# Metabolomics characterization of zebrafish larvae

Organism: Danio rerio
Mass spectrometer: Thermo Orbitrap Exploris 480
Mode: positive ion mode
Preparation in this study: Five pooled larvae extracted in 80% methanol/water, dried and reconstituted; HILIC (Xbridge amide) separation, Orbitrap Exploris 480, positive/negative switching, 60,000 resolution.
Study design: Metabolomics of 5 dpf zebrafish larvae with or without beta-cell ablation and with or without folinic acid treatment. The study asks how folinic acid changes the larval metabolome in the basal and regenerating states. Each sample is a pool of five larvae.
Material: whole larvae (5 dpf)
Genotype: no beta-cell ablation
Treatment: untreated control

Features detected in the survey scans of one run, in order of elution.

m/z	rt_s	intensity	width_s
249.181	423	1.6e5	4
261.181	424	7.6e5	5
118.093	424	6.8e5	7
295.129	424	5.6e5	8
162.076	424	2.8e5	7
344.182	424	2.7e5	20
177.055	424	1.4e5	5
407.118	424	8.9e4	4
149.060	424	5.0e5	7
135.102	424	1.3e5	18
242.051	424	1.3e5	5
236.043	425	2.8e5	5
401.130	425	1.9e5	4
457.266	425	1.9e5	8
346.055	425	1.2e5	13
296.084	426	5.0e5	3
566.199	426	2.3e5	3
84.081	426	1.5e5	7
184.045	426	1.1e5	15
361.140	426	5.0e5	3
107.049	426	3.5e5	6
264.072	426	2.4e5	7
352.103	426	2.3e5	7
124.024	426	2.2e5	34
206.081	426	1.9e5	5
286.107	426	1.8e5	9
565.203	426	1.6e5	3
285.030	426	1.2e5	5
840.190	427	7.0e5	5
839.188	427	4.5e5	5
150.112	427	4.0e5	3
192.109	427	3.6e5	7
198.110	427	2.5e5	5
838.183	427	1.6e5	4
360.213	427	1.6e5	7
363.155	428	2.1e5	5
111.055	428	1.2e5	6
510.139	428	1.1e5	3
188.176	428	9.9e4	7
226.150	428	8.9e4	5
262.165	428	8.2e5	5
334.140	428	4.6e5	5
137.079	428	4.1e5	7
223.108	428	3.2e5	5
773.077	428	3.0e5	4
398.034	428	2.6e5	4
91.054	428	2.4e5	7
512.308	428	2.4e5	10
523.048	428	2.1e5	5
329.065	428	1.9e5	4
185.089	428	1.6e5	5
95.049	428	1.4e5	7
253.118	428	1.1e5	9
199.144	428	9.7e4	5
682.140	429	5.0e5	4
158.154	429	4.9e5	5
174.113	429	3.2e5	5
167.048	429	3.1e5	44
387.036	429	3.0e5	3
205.071	429	2.8e5	7
807.154	429	2.3e5	3
332.182	429	2.3e5	8
794.166	429	1.5e5	4
398.020	429	1.4e5	3
300.108	429	1.0e5	9
795.170	430	4.1e5	4
116.071	430	3.7e5	2
148.004	430	3.6e5	5
562.250	430	2.1e5	4
376.051	430	2.0e5	3
277.103	430	1.8e5	3
408.177	430	1.5e5	7
501.066	430	1.4e5	3
136.062	430	1.4e5	11
108.011	430	1.4e5	2
822.229	430	1.3e5	3
388.034	430	1.3e5	4
201.123	430	1.1e5	5
85.028	430	1.1e5	3
281.113	430	5.9e5	5
249.115	430	5.5e5	4
260.161	430	3.8e5	8
253.032	430	2.4e5	3
564.230	430	2.3e5	4
118.081	430	2.1e5	7
127.021	430	1.6e5	4
786.165	430	1.1e5	3
167.076	430	9.7e4	3
359.124	430	9.3e4	7
176.055	431	5.1e5	3
358.136	431	4.3e5	3
273.145	431	4.2e5	5
378.133	431	4.0e5	4
555.824	431	3.8e5	4
288.075	431	3.7e5	6
205.121	431	2.7e5	4
552.106	431	2.6e5	3
76.088	431	2.1e5	5
301.089	431	1.9e5	3
316.187	431	1.8e5	11
